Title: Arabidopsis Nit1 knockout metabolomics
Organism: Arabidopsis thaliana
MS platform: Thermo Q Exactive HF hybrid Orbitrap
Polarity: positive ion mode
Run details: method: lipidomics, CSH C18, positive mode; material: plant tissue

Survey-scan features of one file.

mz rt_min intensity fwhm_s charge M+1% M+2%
816.6511 4.85 8.0e5 8 - - -
429.3734 4.85 7.3e5 15 - - -
718.5340 4.85 5.2e5 7 - - -
913.5876 4.86 1.4e6 4 1 50 20
192.6392 4.86 7.4e5 4 - - -
766.5386 4.87 4.9e6 3 1 47 -
613.2667 4.87 2.1e6 3 1 34 -
891.5643 4.87 1.8e6 5 1 66 -
908.6320 4.87 1.7e6 4 1 52 21
792.5551 4.87 1.6e6 4 1 45 -
219.0478 4.87 5.9e5 10 - - -
205.0863 4.88 5.5e6 19 - - -
951.6007 4.88 5.1e6 3 1 49 15
425.8019 4.88 2.6e6 3 2 57 -
604.4951 4.88 2.0e6 3 1 34 -
717.5272 4.88 1.6e6 8 - - -
919.5593 4.88 8.8e5 8 - - -
416.3652 4.88 8.7e5 3 1 33 -
695.6144 4.88 6.5e5 4 1 45 -
214.0803 4.89 8.5e5 3 - - -
869.5434 4.89 5.7e5 3 1 62 43
214.0778 4.89 1.2e6 17 - - -
554.5151 4.90 5.5e6 3 1 37 -
863.5655 4.90 2.3e6 3 1 57 17
150.0269 4.90 2.1e6 19 1 9 -
885.5487 4.90 1.1e6 3 1 50 -
880.5925 4.90 5.3e6 3 1 49 14
786.5736 4.90 2.3e6 2 1 45 12
765.6191 4.90 9.7e5 2 1 68 -
764.5327 4.90 7.3e5 6 - - -
601.5196 4.90 5.8e5 9 - - -
771.5159 4.91 4.6e6 3 1 43 11
794.5914 4.91 2.6e6 2 1 47 -
809.5533 4.91 1.1e6 4 - - -
784.5484 4.91 9.0e5 4 1 55 -
160.0759 4.91 6.9e5 3 - - -
800.6561 4.91 5.5e5 7 1 62 -
258.0980 4.91 5.4e5 11 - - -
808.5939 4.92 3.4e6 3 1 51 22
813.5500 4.92 6.2e5 2 1 57 -
404.7784 4.93 2.2e6 4 2 53 -
808.5492 4.93 2.0e6 5 - - -
728.5244 4.93 1.5e6 4 - - -
572.5254 4.93 9.7e5 3 - - -
775.5336 4.93 7.1e5 3 1 59 -
159.0113 4.93 6.6e5 19 - - -
563.5042 4.94 2.2e6 3 1 42 -
752.5467 4.94 1.7e6 3 1 49 -
904.5677 4.94 7.4e5 3 - - -
735.5186 4.95 7.5e5 1 - - -
769.5652 4.95 1.9e6 3 2 76 -
190.1459 4.97 2.0e6 4 - - -
752.8759 4.97 1.4e6 2 - - -
764.3313 4.97 1.2e6 3 - - -
759.9585 4.97 1.1e6 4 - - -
124.9999 4.97 1.1e6 4 - - -
215.0879 4.97 6.9e5 5 - - -
184.0736 4.98 3.4e6 4 - - -
311.2584 4.98 2.7e6 3 - - -
758.2086 4.98 1.7e6 4 - - -
233.9152 4.98 5.0e5 4 - - -
233.6577 4.99 1.4e6 4 - - -
304.2074 4.99 1.3e6 3 - - -
233.9089 4.99 8.4e5 3 - - -
233.6647 4.99 7.7e5 4 - - -
593.5153 5.00 2.9e6 3 1 39 -
304.2134 5.00 1.5e6 5 - - -
263.2371 5.00 1.1e6 2 - - -
939.6023 5.00 5.6e6 3 1 50 21
339.2899 5.01 2.0e6 3 1 31 -
309.2428 5.01 1.5e6 3 - - -
573.4882 5.03 4.9e6 6 1 41 -
718.5842 5.03 3.8e6 2 1 47 -
789.5478 5.03 2.8e6 4 1 37 -
923.5180 5.03 2.1e6 2 1 72 -
192.8920 5.03 9.5e5 4 - - -
800.6553 5.03 8.8e5 2 - - -
939.5126 5.03 8.2e5 2 1 62 -
747.6087 5.03 8.2e5 3 - - -
784.9793 5.03 7.1e5 2 - - -
196.3936 5.03 5.1e6 3 - - -
808.5462 5.03 5.0e6 2 1 55 21
335.2584 5.03 3.9e6 4 1 33 -
196.3995 5.03 3.3e6 3 - - -
536.1660 5.03 2.6e6 3 1 56 34
192.6412 5.03 2.1e6 3 - - -
712.4917 5.03 1.4e6 3 - - -
962.6703 5.03 1.4e6 5 - - -
383.3678 5.03 1.3e6 2 - - -
192.6467 5.03 1.3e6 4 - - -
753.5529 5.03 1.2e6 4 - - -
405.2803 5.03 8.9e5 2 - - -
900.6322 5.03 8.7e5 2 - - -
601.5182 5.03 7.6e5 5 - - -
196.6500 5.03 7.6e5 3 - - -
384.3711 5.03 7.4e5 1 - - -
608.5262 5.03 7.2e5 1 - - -
814.5614 5.03 6.6e5 2 - - -
192.8974 5.03 6.0e5 3 - - -
692.5148 5.04 1.1e6 5 - - -
755.5423 5.04 1.0e6 4 - - -
720.5550 5.04 8.5e5 4 1 60 -
784.1759 5.04 7.7e5 2 - - -
261.2216 5.04 6.8e5 2 - - -
778.5441 5.05 5.4e5 2 - - -
754.5383 5.06 1.8e6 2 - - -
825.7495 5.06 5.2e5 2 - - -
478.3898 5.06 5.0e5 7 - - -
909.5390 5.07 3.2e6 3 1 70 38
599.5040 5.07 3.0e6 4 1 43 -
199.1449 5.07 1.5e6 4 - - -
444.4204 5.07 1.0e6 3 - - -
199.1508 5.07 8.5e5 4 - - -
779.5681 5.07 7.7e5 2 - - -
199.3958 5.07 7.5e5 4 - - -
791.5066 5.07 6.6e5 5 - - -
840.6135 5.07 6.2e5 4 - - -
792.5763 5.07 1.7e6 3 1 49 21
925.5338 5.08 3.2e6 3 1 81 39
603.5354 5.08 2.2e6 3 1 36 -
903.5645 5.08 2.1e6 3 1 55 9
615.2457 5.08 1.1e6 2 1 57 -
366.2643 5.08 9.5e5 7 1 29 -
713.4953 5.08 6.1e5 3 - - -
324.2173 5.09 3.6e6 4 1 20 -
688.4925 5.09 1.7e6 5 1 34 -
214.1021 5.09 1.1e6 3 - - -
301.1413 5.09 8.7e5 3 - - -
187.0619 5.09 7.1e5 4 - - -
350.2547 5.09 5.7e5 7 - - -
908.5252 5.09 5.7e5 2 - - -
824.6264 5.09 3.9e6 3 1 55 -
965.6193 5.09 1.7e6 4 1 50 -
817.5235 5.09 1.6e6 4 1 57 20
823.6056 5.09 1.3e6 2 - - -
905.5074 5.09 1.2e6 3 1 64 -
436.3429 5.09 1.0e6 3 - - -
395.3680 5.09 9.5e5 3 - - -
200.3840 5.09 5.3e5 2 - - -
236.1679 5.10 1.5e6 6 - - -
509.5046 5.10 1.2e6 3 1 26 -
744.5549 5.11 5.2e6 3 1 44 -
872.6396 5.11 1.5e6 3 1 47 -
739.5093 5.11 1.6e6 5 1 33 -
924.2709 5.11 1.0e6 3 1 90 -
586.4392 5.11 8.9e5 3 1 38 -
200.0740 5.11 6.5e5 5 - - -
202.6468 5.13 5.9e5 3 - - -
179.3782 5.14 4.8e6 3 - - -
554.5154 5.14 3.9e6 3 1 41 -
179.3833 5.14 3.0e6 3 - - -
717.5859 5.14 2.7e6 3 - - -
803.6289 5.14 1.4e6 2 1 36 -
826.5969 5.14 1.1e6 7 1 59 -
179.6290 5.14 1.1e6 3 - - -
926.2694 5.14 9.8e5 3 - - -
717.6215 5.14 9.0e5 3 - - -
413.8019 5.14 8.4e5 5 2 64 -
986.6784 5.14 8.3e5 2 - - -
179.6337 5.14 6.5e5 3 - - -
783.5739 5.14 5.7e5 7 - - -
738.5054 5.14 4.5e6 4 - - -
924.5209 5.14 3.3e6 4 - - -
922.6440 5.14 9.8e5 4 - - -
196.1488 5.16 5.2e6 4 - - -
923.5181 5.16 4.5e6 3 - - -
196.3937 5.16 4.2e6 4 - - -
196.3996 5.16 2.6e6 4 - - -
925.5203 5.16 1.7e6 3 1 43 -
196.6445 5.16 1.0e6 3 - - -
778.5919 5.16 8.2e5 3 - - -
895.5232 5.16 7.9e5 4 - - -
786.5072 5.16 7.0e5 3 - - -
196.6500 5.16 5.9e5 4 - - -
184.0736 5.17 9.4e5 4 - - -
335.2586 5.17 6.8e5 3 - - -
547.4004 5.17 6.8e5 2 - - -
619.5307 5.18 4.6e6 3 1 35 -
840.5878 5.18 4.5e6 3 1 52 -
806.5681 5.18 4.5e6 3 1 51 17
814.5607 5.19 3.5e6 3 1 51 -
341.3056 5.19 1.0e6 3 - - -
160.0759 5.19 5.5e5 3 - - -
601.5197 5.19 8.8e5 4 - - -
141.0006 5.20 4.0e6 11 1 8 -
556.5310 5.20 3.3e6 3 1 35 5
764.5234 5.20 1.2e6 3 1 47 -
236.0742 5.20 9.3e5 16 - - -
159.0306 5.20 7.4e5 4 - - -
842.5913 5.20 6.3e5 3 - - -
643.5310 5.20 5.8e5 4 1 62 -
185.6315 5.20 5.6e5 3 - - -
894.6223 5.20 5.4e5 3 1 64 -
214.1056 5.20 5.1e5 6 - - -
822.6104 5.21 4.3e6 4 1 63 16
827.5650 5.21 1.7e6 2 1 61 19
214.1022 5.21 1.2e6 5 - - -
801.5497 5.21 7.1e5 2 1 37 -
160.0231 5.21 6.8e5 2 - - -
165.0914 5.21 5.6e5 2 - - -
432.3895 5.21 1.1e6 4 - - -
986.6797 5.21 8.1e5 4 1 86 -
991.6357 5.21 6.1e5 2 1 61 -
580.4947 5.21 5.3e5 2 - - -
778.5980 5.22 5.5e5 3 1 56 -
749.5342 5.24 3.5e6 5 1 43 -
226.8767 5.24 2.4e6 6 2 39 -
480.5510 5.24 1.9e6 4 1 42 -
227.1272 5.24 1.8e6 6 2 17 -
226.8838 5.24 1.5e6 6 2 37 -
836.6378 5.24 1.4e6 2 1 53 11
227.1344 5.24 1.1e6 6 - - -
551.4259 5.24 6.0e5 3 - - -
850.6555 5.24 5.8e5 2 - - -
247.1670 5.24 5.4e5 25 - - -
794.5932 5.24 5.3e5 2 1 49 -
475.3788 5.24 5.1e5 4 - - -
906.5164 5.25 4.0e6 4 - - -
994.6291 5.25 1.2e6 6 1 74 41
678.5676 5.25 6.7e5 4 - - -
903.5657 5.25 5.0e5 4 - - -
907.6077 5.28 1.1e6 5 - - -
907.6595 5.28 5.6e5 4 - - -
771.5166 5.29 3.8e6 2 1 48 -
826.5961 5.29 1.5e6 3 1 40 23
921.5055 5.29 7.6e5 3 - - -
922.5057 5.29 7.4e5 3 1 47 -
747.6098 5.29 6.7e5 5 1 60 -
598.5409 5.29 5.0e5 2 - - -
953.6171 5.29 4.5e6 3 1 59 20
948.6627 5.29 3.1e6 3 1 62 20
714.5079 5.29 2.3e6 5 - - -
575.5046 5.29 2.0e6 2 1 35 -
691.5112 5.29 1.7e6 5 - - -
695.4651 5.29 1.5e6 2 1 42 -
673.4818 5.29 1.3e6 2 1 37 -
688.4921 5.29 1.3e6 5 1 38 -
765.6184 5.29 1.1e6 6 1 58 17
794.5682 5.29 1.0e6 2 - - -
721.4802 5.29 7.1e5 2 - - -
699.4984 5.29 6.7e5 2 - - -
193.1430 5.29 5.9e5 3 - - -
603.5351 5.29 5.6e5 2 - - -
792.5631 5.29 5.2e5 6 - - -
671.4665 5.29 5.1e5 2 - - -
704.5238 5.30 3.6e6 3 1 49 11
953.5310 5.30 3.2e6 3 1 78 50
758.5703 5.30 3.1e6 5 1 45 -
580.4944 5.30 2.2e6 3 1 39 -
392.2882 5.30 2.0e6 35 - - -
484.4521 5.30 1.5e6 3 1 35 -
712.4931 5.30 1.2e6 5 - - -
814.5585 5.30 1.2e6 5 - - -
800.6559 5.30 1.2e6 5 - - -
206.0897 5.30 1.1e6 18 - - -
697.4810 5.30 9.5e5 2 1 41 -
793.5679 5.30 6.2e5 2 - - -
693.4478 5.30 5.9e5 2 - - -
888.5029 5.30 5.6e5 2 - - -
887.4990 5.30 5.4e5 2 - - -
744.6028 5.30 5.1e5 2 - - -
710.4777 5.30 5.0e5 5 1 56 -
905.5806 5.31 2.8e6 3 1 69 -
797.5206 5.31 5.1e5 4 - - -
141.0006 5.32 4.1e6 44 - - -
185.6314 5.32 1.4e6 3 - - -
601.5194 5.32 1.1e6 4 1 46 -
185.6368 5.32 9.3e5 3 - - -
185.8822 5.32 6.3e5 3 - - -
889.5124 5.33 4.8e6 3 1 71 41
887.5673 5.33 2.9e6 4 1 52 11
606.5101 5.33 2.8e6 5 1 43 10
680.5993 5.33 2.4e6 5 1 48 13
746.5755 5.33 2.2e6 5 1 46 14
612.5594 5.33 2.1e6 7 1 23 -
888.6317 5.33 1.3e6 3 1 62 -
715.5109 5.33 9.5e5 5 - - -
156.1134 5.33 9.4e5 16 - - -
816.6506 5.33 7.1e5 3 1 56 -
713.4966 5.33 5.5e5 5 - - -
852.6122 5.33 5.0e5 2 1 44 -
690.5084 5.33 3.7e6 5 - - -
324.2174 5.33 3.6e6 14 1 20 -
756.5545 5.33 2.9e6 4 1 44 -
751.5339 5.33 2.6e6 3 1 40 15
664.6047 5.33 1.2e6 3 1 50 -
745.5936 5.33 1.1e6 9 - - -
692.5224 5.33 9.3e5 5 1 40 -
820.5841 5.33 7.5e5 3 1 40 -
605.5155 5.33 6.7e5 2 - - -
801.6595 5.33 6.6e5 6 - - -
769.4893 5.33 6.2e5 5 1 40 -
903.5648 5.33 5.7e5 11 - - -
786.6013 5.34 5.1e6 3 1 38 9
812.5808 5.34 1.5e6 3 1 62 -
436.3427 5.34 1.2e6 8 1 22 -
786.5058 5.34 8.6e5 3 1 39 -
605.5501 5.34 7.1e5 2 1 28 -
478.3902 5.34 7.0e5 9 1 29 -
209.0812 5.34 6.2e5 3 - - -
228.1053 5.34 5.3e5 14 - - -
236.1680 5.35 1.7e6 16 - - -
406.7943 5.35 1.6e6 3 2 36 -
445.3683 5.36 1.6e6 4 1 33 -
301.1413 5.36 1.8e6 8 1 22 -
214.0804 5.37 1.4e6 5 - - -
258.0980 5.37 5.2e5 14 - - -
484.4521 5.38 1.2e6 3 1 42 -
551.5043 5.38 1.1e6 3 1 37 -
567.4209 5.39 1.1e6 4 1 46 -
214.1020 5.39 1.4e6 11 - - -
214.0743 5.39 5.6e5 9 - - -
611.5562 5.40 4.8e6 7 - - -
660.5584 5.40 3.5e6 2 1 45 11
629.5669 5.40 2.9e6 3 1 49 11
810.6097 5.40 2.3e6 4 1 50 -
815.5657 5.40 1.7e6 6 1 47 12
522.5984 5.40 1.5e6 3 1 41 -
692.6371 5.40 9.4e5 3 1 47 -
423.3992 5.40 9.4e5 3 1 27 -
669.5595 5.40 8.7e5 3 1 59 -
923.5181 5.40 7.6e5 3 1 88 39
740.5489 5.40 7.0e5 3 1 41 -
653.4557 5.40 6.3e5 2 - - -
538.5206 5.41 9.2e5 3 - - -
214.0995 5.41 9.1e5 8 - - -
659.5370 5.41 7.6e5 2 - - -
219.0479 5.41 7.2e5 15 - - -
597.4886 5.41 5.0e5 2 - - -
615.4995 5.41 1.6e6 3 1 45 -
774.5366 5.41 6.6e5 3 - - -
788.6266 5.42 3.8e6 3 1 45 14
626.5728 5.42 6.6e5 4 1 38 -
784.5482 5.43 4.8e6 4 1 56 13
931.5595 5.43 5.3e5 2 1 61 -
760.9731 5.44 7.9e5 3 - - -
190.3938 5.45 4.1e6 3 - - -
577.5203 5.45 3.6e6 2 1 33 -
190.3994 5.45 2.6e6 3 - - -
814.6422 5.45 2.1e6 2 1 40 26
193.1450 5.45 1.9e6 3 - - -
943.6243 5.45 1.6e6 6 - - -
193.1507 5.45 1.3e6 3 - - -
755.5680 5.45 1.3e6 3 - - -
184.0737 5.45 1.3e6 3 - - -
773.5324 5.45 1.3e6 5 - - -
489.3947 5.45 1.1e6 4 - - -
193.3959 5.45 1.0e6 3 - - -
234.1619 5.45 5.6e5 2 - - -
125.0000 5.45 5.6e5 2 - - -
144.8813 5.45 5.0e5 2 - - -
263.2374 5.46 8.8e5 2 - - -
304.2101 5.46 8.0e5 2 - - -
200.0741 5.46 7.9e5 24 - - -
610.5412 5.46 7.1e5 4 - - -
193.4013 5.46 5.8e5 3 - - -
800.6255 5.47 4.9e6 4 1 42 15
512.4836 5.47 2.1e6 4 - - -
756.5544 5.47 1.9e6 3 1 44 -
793.5227 5.47 9.5e5 4 1 49 -
776.6057 5.47 6.4e5 3 - - -
508.5457 5.47 5.0e5 3 - - -
214.0743 5.48 5.9e5 5 - - -
1194.8199 5.49 4.2e6 3 1 78 34
513.4867 5.49 7.8e5 3 - - -
854.5906 5.49 6.6e5 5 1 62 -
209.0812 5.49 5.2e5 8 - - -
808.5845 5.50 2.3e6 3 1 50 -
214.1021 5.51 1.2e6 23 - - -
436.3427 5.51 6.8e5 7 - - -
556.5310 5.51 3.2e6 4 1 41 11
680.5995 5.51 6.1e5 14 1 45 -
885.5547 5.53 2.8e6 5 1 59 -
929.5047 5.53 2.7e6 3 1 65 39
619.5305 5.53 2.0e6 3 1 42 -
906.5162 5.53 1.5e6 2 - - -
366.2645 5.53 1.3e6 26 1 25 -
826.6420 5.53 1.2e6 2 1 57 -
601.5194 5.53 1.2e6 3 1 48 -
692.5235 5.53 1.2e6 4 1 39 -
226.8767 5.53 1.1e6 3 2 38 -
629.2257 5.53 8.8e5 2 1 41 24
840.6568 5.53 8.4e5 4 - - -
227.1273 5.53 7.9e5 3 - - -
123.6391 5.53 7.5e5 3 - - -
226.8838 5.53 7.4e5 2 - - -
868.6877 5.53 7.0e5 2 - - -
191.0706 5.53 6.3e5 2 - - -
209.0811 5.53 5.8e5 2 - - -
800.6562 5.53 5.4e5 3 1 58 -
227.1345 5.53 5.1e5 2 - - -
552.4333 5.54 2.1e6 4 1 53 12
810.6255 5.54 7.0e5 3 1 58 -
478.3902 5.54 6.4e5 6 - - -
658.5413 5.54 5.8e5 2 - - -
772.7188 5.54 5.4e5 3 - - -
214.1057 5.55 5.9e5 7 - - -
905.5808 5.56 5.4e6 3 1 68 -
797.5922 5.58 2.0e6 3 2 97 -
809.0855 5.59 1.6e6 4 1 22 -
